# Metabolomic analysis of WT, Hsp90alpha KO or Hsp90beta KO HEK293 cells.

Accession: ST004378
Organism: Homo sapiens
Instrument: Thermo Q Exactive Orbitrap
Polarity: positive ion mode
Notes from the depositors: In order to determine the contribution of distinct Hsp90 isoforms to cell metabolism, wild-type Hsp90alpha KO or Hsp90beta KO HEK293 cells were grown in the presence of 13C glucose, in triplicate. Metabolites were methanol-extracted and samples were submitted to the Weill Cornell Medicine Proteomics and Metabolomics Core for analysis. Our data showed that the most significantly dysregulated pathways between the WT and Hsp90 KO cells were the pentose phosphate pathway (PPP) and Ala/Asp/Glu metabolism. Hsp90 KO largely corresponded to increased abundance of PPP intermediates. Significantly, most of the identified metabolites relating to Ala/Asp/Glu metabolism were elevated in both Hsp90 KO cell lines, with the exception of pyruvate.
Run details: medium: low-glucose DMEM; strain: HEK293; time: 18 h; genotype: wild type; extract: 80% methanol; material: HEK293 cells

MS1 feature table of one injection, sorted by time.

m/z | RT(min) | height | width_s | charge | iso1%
158.129 | 19.93 | 4.3e4 | 13 | - | -
106.050 | 19.93 | 4.1e4 | 9 | - | -
157.108 | 19.93 | 4.1e4 | 17 | - | -
70.065 | 19.93 | 4.0e4 | 14 | - | -
183.087 | 19.93 | 3.8e4 | 17 | - | -
192.124 | 19.93 | 3.6e4 | 10 | - | -
205.028 | 19.93 | 3.0e4 | 8 | - | -
180.159 | 19.97 | 3.3e5 | 17 | - | -
144.077 | 19.97 | 1.1e5 | 17 | - | -
127.075 | 19.97 | 1.0e5 | 6 | - | -
124.079 | 19.97 | 1.0e5 | 12 | - | -
157.097 | 19.97 | 9.0e4 | 17 | - | -
125.107 | 19.97 | 8.6e4 | 17 | - | -
150.079 | 19.97 | 8.2e4 | 13 | - | -
123.075 | 19.97 | 8.0e4 | 6 | - | -
190.108 | 19.97 | 8.0e4 | 17 | - | -
160.060 | 19.97 | 7.3e4 | 14 | - | -
211.132 | 19.97 | 6.8e4 | 15 | - | -
151.050 | 19.97 | 6.3e4 | 6 | - | -
156.102 | 19.97 | 5.7e4 | 16 | - | -
127.061 | 19.97 | 5.5e4 | 6 | - | -
71.086 | 19.97 | 5.2e4 | 16 | - | -
111.075 | 19.97 | 4.5e4 | 12 | - | -
243.135 | 19.97 | 4.4e4 | 16 | - | -
165.066 | 19.97 | 4.3e4 | 17 | - | -
150.090 | 19.97 | 4.2e4 | 17 | - | -
104.888 | 19.97 | 4.0e4 | 6 | - | -
153.102 | 19.97 | 3.9e4 | 6 | - | -
171.087 | 19.97 | 3.6e4 | 17 | - | -
114.383 | 19.97 | 3.6e4 | 13 | - | -
85.084 | 19.97 | 3.5e4 | 9 | - | -
197.117 | 19.97 | 3.5e4 | 13 | - | -
82.065 | 19.97 | 3.4e4 | 13 | - | -
197.165 | 19.97 | 3.2e4 | 10 | - | -
164.082 | 19.97 | 3.1e4 | 17 | - | -
209.103 | 19.97 | 3.1e4 | 8 | - | -
146.045 | 19.97 | 3.1e4 | 10 | - | -
115.087 | 19.99 | 2.8e5 | 9 | - | -
170.092 | 19.99 | 9.4e4 | 18 | - | -
145.061 | 19.99 | 9.3e4 | 12 | - | -
158.092 | 19.99 | 8.7e4 | 10 | - | -
154.977 | 19.99 | 5.1e4 | 18 | - | -
138.090 | 19.99 | 5.1e4 | 13 | - | -
172.071 | 19.99 | 5.1e4 | 13 | - | -
157.080 | 19.99 | 5.0e4 | 14 | - | -
175.071 | 19.99 | 3.3e4 | 17 | - | -
172.144 | 19.99 | 3.2e4 | 16 | - | -
116.045 | 19.99 | 2.9e4 | 14 | - | -
141.066 | 20.03 | 2.3e5 | 8 | - | -
165.077 | 20.03 | 1.2e5 | 17 | - | -
125.095 | 20.03 | 1.1e5 | 16 | - | -
214.089 | 20.03 | 9.5e4 | 14 | - | -
129.127 | 20.03 | 6.7e4 | 14 | - | -
154.134 | 20.03 | 5.6e4 | 17 | - | -
141.113 | 20.03 | 4.8e4 | 16 | - | -
173.080 | 20.03 | 4.4e4 | 18 | - | -
177.103 | 20.03 | 4.3e4 | 12 | - | -
158.045 | 20.03 | 4.0e4 | 16 | - | -
137.045 | 20.03 | 3.8e4 | 17 | - | -
134.060 | 20.03 | 3.4e4 | 13 | - | -
271.263 | 20.03 | 3.1e4 | 13 | - | -
199.107 | 20.03 | 3.0e4 | 12 | - | -
279.159 | 20.03 | 2.9e4 | 17 | - | -
155.118 | 20.03 | 2.9e4 | 17 | - | -
116.070 | 20.06 | 3.5e5 | 13 | - | -
75.055 | 20.06 | 3.5e5 | 17 | - | -
129.102 | 20.06 | 3.1e5 | 17 | - | -
130.086 | 20.06 | 2.9e5 | 10 | - | -
129.066 | 20.06 | 2.6e5 | 13 | - | -
164.118 | 20.06 | 2.4e5 | 13 | - | -
143.107 | 20.06 | 2.3e5 | 12 | - | -
114.055 | 20.06 | 2.3e5 | 14 | - | -
112.050 | 20.06 | 2.2e5 | 10 | - | -
115.050 | 20.06 | 2.1e5 | 13 | - | -
116.082 | 20.06 | 2.1e5 | 17 | - | -
128.045 | 20.06 | 2.0e5 | 10 | - | -
157.061 | 20.06 | 1.9e5 | 13 | - | -
132.065 | 20.06 | 1.9e5 | 13 | - | -
86.096 | 20.06 | 1.9e5 | 17 | - | -
120.056 | 20.06 | 1.8e5 | 6 | - | -
139.098 | 20.06 | 1.8e5 | 13 | - | -
133.061 | 20.06 | 1.6e5 | 13 | - | -
115.075 | 20.06 | 1.6e5 | 10 | - | -
101.034 | 20.06 | 1.6e5 | 14 | - | -
138.102 | 20.06 | 1.6e5 | 17 | - | -
153.113 | 20.06 | 1.5e5 | 17 | - | -
116.107 | 20.06 | 1.4e5 | 13 | - | -
114.073 | 20.06 | 1.3e5 | 5 | - | -
96.068 | 20.06 | 1.2e5 | 12 | - | -
136.050 | 20.06 | 1.1e5 | 13 | - | -
159.076 | 20.06 | 1.1e5 | 17 | - | -
113.060 | 20.06 | 1.1e5 | 12 | - | -
157.086 | 20.06 | 1.0e5 | 10 | - | -
88.039 | 20.06 | 9.8e4 | 14 | - | -
107.070 | 20.06 | 9.8e4 | 12 | - | -
146.081 | 20.06 | 9.8e4 | 13 | - | -
142.050 | 20.06 | 9.7e4 | 14 | - | -
144.102 | 20.06 | 9.4e4 | 14 | - | -
150.102 | 20.06 | 9.3e4 | 17 | - | -
108.068 | 20.06 | 8.8e4 | 6 | - | -
160.097 | 20.06 | 8.2e4 | 13 | - | -
169.085 | 20.06 | 8.1e4 | 13 | - | -
142.122 | 20.06 | 7.9e4 | 13 | - | -
143.070 | 20.06 | 7.7e4 | 10 | - | -
101.096 | 20.06 | 7.6e4 | 9 | - | -
162.090 | 20.06 | 7.6e4 | 14 | - | -
183.076 | 20.06 | 6.9e4 | 12 | - | -
181.108 | 20.06 | 6.8e4 | 17 | - | -
155.070 | 20.06 | 6.6e4 | 16 | - | -
141.102 | 20.06 | 6.4e4 | 16 | - | -
171.113 | 20.06 | 6.3e4 | 17 | - | -
109.101 | 20.06 | 6.2e4 | 8 | - | -
137.060 | 20.06 | 6.1e4 | 14 | - | -
162.014 | 20.06 | 5.9e4 | 16 | - | -
137.071 | 20.06 | 5.8e4 | 16 | - | -
131.045 | 20.06 | 5.8e4 | 16 | - | -
115.112 | 20.06 | 5.7e4 | 8 | - | -
185.153 | 20.06 | 5.7e4 | 14 | - | -
169.072 | 20.06 | 5.5e4 | 14 | - | -
171.102 | 20.06 | 5.3e4 | 9 | - | -
144.040 | 20.06 | 4.8e4 | 13 | - | -
151.061 | 20.06 | 4.6e4 | 12 | - | -
164.093 | 20.06 | 4.5e4 | 17 | - | -
89.060 | 20.06 | 4.2e4 | 13 | - | -
174.160 | 20.06 | 3.9e4 | 13 | - | -
194.129 | 20.06 | 3.9e4 | 8 | - | -
128.143 | 20.06 | 3.8e4 | 14 | - | -
73.065 | 20.06 | 3.3e4 | 12 | - | -
234.098 | 20.06 | 3.3e4 | 13 | - | -
168.065 | 20.06 | 3.1e4 | 12 | - | -
180.076 | 20.06 | 2.7e4 | 18 | - | -
195.135 | 20.08 | 3.7e5 | 12 | - | -
151.098 | 20.08 | 3.7e5 | 13 | - | -
102.091 | 20.08 | 3.6e5 | 8 | - | -
86.060 | 20.08 | 3.4e5 | 18 | - | -
199.169 | 20.08 | 3.1e5 | 10 | 1 | 12
143.081 | 20.08 | 3.0e5 | 13 | - | -
76.039 | 20.08 | 2.6e5 | 17 | - | -
129.091 | 20.08 | 2.5e5 | 6 | - | -
137.094 | 20.08 | 2.4e5 | 10 | - | -
141.091 | 20.08 | 2.4e5 | 10 | - | -
104.070 | 20.08 | 2.3e5 | 8 | - | -
118.050 | 20.08 | 2.3e5 | 12 | - | -
127.050 | 20.08 | 2.3e5 | 10 | - | -
152.082 | 20.08 | 2.2e5 | 12 | - | -
80.049 | 20.08 | 2.2e5 | 13 | - | -
122.071 | 20.08 | 2.2e5 | 16 | - | -
170.096 | 20.08 | 2.2e5 | 17 | - | -
239.114 | 20.08 | 2.1e5 | 12 | - | -
127.111 | 20.08 | 2.1e5 | 10 | - | -
156.113 | 20.08 | 2.1e5 | 13 | - | -
97.040 | 20.08 | 2.1e5 | 12 | - | -
197.103 | 20.08 | 2.1e5 | 12 | - | -
154.097 | 20.08 | 2.0e5 | 17 | - | -
144.065 | 20.08 | 1.9e5 | 13 | - | -
171.149 | 20.08 | 1.9e5 | 17 | - | -
131.118 | 20.08 | 1.9e5 | 13 | - | -
90.055 | 20.08 | 1.8e5 | 13 | - | -
238.129 | 20.08 | 1.7e5 | 12 | - | -
126.055 | 20.08 | 1.7e5 | 13 | - | -
220.083 | 20.08 | 1.7e5 | 12 | - | -
136.076 | 20.08 | 1.7e5 | 13 | - | -
139.050 | 20.08 | 1.5e5 | 9 | - | -
72.081 | 20.08 | 1.5e5 | 12 | - | -
142.061 | 20.08 | 1.5e5 | 13 | - | -
221.103 | 20.08 | 1.3e5 | 6 | - | -
129.054 | 20.08 | 1.3e5 | 10 | - | -
165.113 | 20.08 | 1.2e5 | 17 | - | -
157.122 | 20.08 | 1.2e5 | 12 | - | -
175.098 | 20.08 | 1.2e5 | 12 | - | -
148.087 | 20.08 | 1.1e5 | 12 | - | -
152.045 | 20.08 | 1.1e5 | 8 | - | -
138.055 | 20.08 | 1.1e5 | 9 | - | -
171.076 | 20.08 | 1.0e5 | 17 | - | -
71.060 | 20.08 | 9.9e4 | 14 | - | -
197.153 | 20.08 | 9.9e4 | 6 | - | -
72.044 | 20.08 | 9.8e4 | 14 | - | -
155.106 | 20.08 | 9.7e4 | 6 | - | -
155.081 | 20.08 | 9.7e4 | 17 | - | -
219.135 | 20.08 | 9.6e4 | 12 | - | -
79.029 | 20.08 | 9.1e4 | 13 | - | -
185.092 | 20.08 | 8.9e4 | 17 | - | -
220.119 | 20.08 | 8.9e4 | 13 | - | -
104.034 | 20.08 | 8.8e4 | 12 | - | -
173.092 | 20.08 | 8.6e4 | 6 | - | -
109.063 | 20.08 | 8.6e4 | 14 | - | -
127.039 | 20.08 | 8.5e4 | 13 | - | -
156.065 | 20.08 | 8.3e4 | 12 | - | -
159.113 | 20.08 | 8.1e4 | 16 | - | -
168.077 | 20.08 | 8.0e4 | 17 | - | -
158.081 | 20.08 | 7.9e4 | 14 | - | -
125.060 | 20.08 | 7.6e4 | 16 | - | -
304.248 | 20.08 | 7.4e4 | 17 | - | -
158.117 | 20.08 | 7.4e4 | 9 | - | -
108.081 | 20.08 | 7.3e4 | 16 | - | -
88.112 | 20.08 | 7.2e4 | 20 | - | -
143.045 | 20.08 | 7.0e4 | 6 | - | -
73.040 | 20.08 | 7.0e4 | 5 | - | -
201.087 | 20.08 | 6.9e4 | 8 | - | -
170.081 | 20.08 | 6.9e4 | 9 | - | -
